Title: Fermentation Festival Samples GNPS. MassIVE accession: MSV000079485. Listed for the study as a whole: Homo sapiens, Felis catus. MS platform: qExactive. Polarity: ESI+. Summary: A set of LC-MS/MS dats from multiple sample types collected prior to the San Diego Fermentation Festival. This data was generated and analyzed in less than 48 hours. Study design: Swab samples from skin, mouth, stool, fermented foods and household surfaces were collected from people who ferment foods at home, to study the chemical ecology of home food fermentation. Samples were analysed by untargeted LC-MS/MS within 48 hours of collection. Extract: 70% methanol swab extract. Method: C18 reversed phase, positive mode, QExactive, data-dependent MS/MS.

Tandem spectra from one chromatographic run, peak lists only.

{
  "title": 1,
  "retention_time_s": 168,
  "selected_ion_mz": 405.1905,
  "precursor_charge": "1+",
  "mz_array": [167.0701, 405.1878, 193.0858, 163.0751, 161.0594, 131.0491, 181.0856, 107.0492, 179.0703, 151.0753, 137.0596, 149.0597, 133.0650, 387.1772, 187.0756, 219.1010, 323.1274, 177.0907, 205.0855, 237.1112, 105.0702, 147.0437, 121.0650],
  "intensity_array": [100, 60, 24, 17, 9, 6, 5, 5, 4, 4, 3, 3, 3, 3, 3, 3, 3, 3, 3, 2, 2, 2, 2]
}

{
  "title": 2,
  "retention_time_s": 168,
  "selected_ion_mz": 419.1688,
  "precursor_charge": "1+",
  "mz_array": [330.1092, 315.0858, 167.0701, 205.0856, 217.0856, 173.0595, 247.0964, 383.1483, 343.1161, 351.1226, 203.0697, 187.0753, 145.0644, 291.1017, 323.1269, 159.0804, 107.0493, 190.0623, 263.1064, 368.1248, 419.1626, 219.1014, 271.0955, 336.0977, 337.1071, 307.0954, 235.0955, 207.0646],
  "intensity_array": [100, 48, 43, 36, 34, 30, 15, 14, 12, 8, 8, 8, 7, 7, 7, 6, 6, 6, 6, 6, 5, 5, 4, 4, 4, 3, 3, 3]
}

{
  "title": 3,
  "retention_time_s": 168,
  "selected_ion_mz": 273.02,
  "mz_array": [247.0077, 220.9921, 105.0337, 273.0231, 261.0232, 116.9664, 204.9972, 202.9808, 219.0130, 229.0449, 187.0078, 105.0702],
  "intensity_array": [100, 67, 49, 28, 14, 10, 5, 4, 4, 3, 3, 2]
}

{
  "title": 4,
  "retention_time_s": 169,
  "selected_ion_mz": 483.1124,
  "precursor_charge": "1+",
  "mz_array": [149.0596, 273.0232, 105.0337, 291.0338, 247.0077, 361.0754, 220.9920, 187.0077],
  "intensity_array": [100, 11, 11, 10, 9, 4, 2, 2]
}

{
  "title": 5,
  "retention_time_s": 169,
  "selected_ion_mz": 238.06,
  "mz_array": [105.0338, 149.0596, 150.9839, 212.9842, 220.9890, 182.9737, 194.9735, 215.0391, 200.9846, 106.0370, 176.9997, 195.0100],
  "intensity_array": [100, 58, 20, 19, 10, 5, 5, 3, 3, 3, 2, 2]
}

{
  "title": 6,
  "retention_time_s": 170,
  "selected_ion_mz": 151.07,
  "mz_array": [107.0397, 105.0338, 106.0372, 107.0858, 105.0702, 109.1013, 133.1010, 109.0650, 123.0803],
  "intensity_array": [100, 69, 55, 6, 5, 4, 3, 3, 2]
}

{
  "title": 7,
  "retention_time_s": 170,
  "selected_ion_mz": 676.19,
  "mz_array": [149.0596, 150.0629, 105.0337, 362.0786, 361.0754, 291.0335, 274.0258, 273.0232, 292.0368, 247.0083, 248.0095],
  "intensity_array": [100, 30, 10, 7, 6, 5, 5, 4, 4, 3, 2]
}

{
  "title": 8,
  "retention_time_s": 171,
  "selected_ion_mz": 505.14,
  "mz_array": [267.0536, 295.0485, 197.0119, 285.0641, 313.0587, 215.0223, 179.0012, 249.0430, 163.0273, 181.0492, 149.0597],
  "intensity_array": [100, 83, 22, 22, 12, 7, 6, 5, 4, 3, 3]
}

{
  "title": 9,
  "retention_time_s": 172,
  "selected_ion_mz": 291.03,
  "mz_array": [247.0078, 291.0338, 273.0232, 220.9922, 105.0338, 261.0235, 116.9664, 163.1117, 273.1836, 149.0594, 107.0859, 105.0699, 205.1219, 135.0803, 109.0651, 145.1008, 204.9973, 273.1483, 123.0808, 125.0959, 202.9812, 149.0963],
  "intensity_array": [100, 53, 46, 39, 28, 10, 5, 4, 3, 3, 3, 3, 3, 3, 3, 3, 3, 2, 2, 2, 2, 2]
}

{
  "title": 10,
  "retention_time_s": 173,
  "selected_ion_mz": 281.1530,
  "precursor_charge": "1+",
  "mz_array": [107.0494, 133.0648, 187.1116, 147.0803, 161.0959, 121.0649, 145.0647, 281.1508, 173.0960, 105.0703],
  "intensity_array": [100, 64, 41, 36, 17, 6, 5, 4, 3, 2]
}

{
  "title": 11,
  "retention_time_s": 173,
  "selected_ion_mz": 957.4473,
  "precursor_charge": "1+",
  "mz_array": [107.0494, 187.1116, 133.0648, 281.1532, 147.0802, 161.0958, 121.0650, 145.0647],
  "intensity_array": [100, 33, 23, 16, 13, 6, 3, 2]
}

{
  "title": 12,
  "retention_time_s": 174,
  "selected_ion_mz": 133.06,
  "mz_array": [105.0702, 103.0545, 115.0543, 131.0855],
  "intensity_array": [100, 6, 4, 3]
}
